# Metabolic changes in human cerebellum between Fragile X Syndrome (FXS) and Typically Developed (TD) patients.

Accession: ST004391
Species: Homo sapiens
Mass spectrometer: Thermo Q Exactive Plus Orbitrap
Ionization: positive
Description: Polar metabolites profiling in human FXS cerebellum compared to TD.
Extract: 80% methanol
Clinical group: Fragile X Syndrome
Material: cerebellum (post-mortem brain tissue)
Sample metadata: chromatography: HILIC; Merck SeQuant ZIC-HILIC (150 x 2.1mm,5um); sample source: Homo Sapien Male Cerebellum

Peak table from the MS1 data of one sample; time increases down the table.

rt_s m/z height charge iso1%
725 164.107 2.9e4 - -
725 256.175 1.9e4 - -
727 141.102 3.3e4 - -
727 140.082 2.9e4 - -
727 192.138 2.5e4 - -
727 119.090 2.3e4 - -
727 201.160 2.3e4 - -
727 139.942 2.3e4 - -
727 226.180 2.3e4 - -
727 610.184 2.2e4 - -
727 184.170 2.1e4 - -
727 222.149 1.7e4 - -
728 254.898 2.5e4 - -
728 140.996 2.1e4 - -
730 420.332 3.2e4 - -
730 203.007 2.7e4 - -
730 196.876 2.4e4 - -
730 230.139 2.4e4 - -
730 444.332 2.1e4 - -
730 209.154 1.9e4 - -
731 88.078 9.0e4 - -
731 253.216 2.6e4 - -
731 149.096 2.2e4 - -
731 182.191 1.9e4 - -
733 166.123 2.1e4 - -
733 174.149 2.1e4 - -
733 213.149 2.1e4 - -
733 126.078 2.1e4 - -
733 155.047 2.0e4 - -
733 201.992 1.8e4 - -
734 134.081 4.2e4 - -
734 115.095 2.6e4 - -
734 200.863 2.5e4 - -
734 147.076 2.3e4 - -
734 120.102 2.2e4 - -
734 137.025 2.0e4 - -
735 255.098 3.8e4 - -
735 228.123 2.9e4 - -
735 309.041 2.8e4 - -
735 274.274 2.6e4 - -
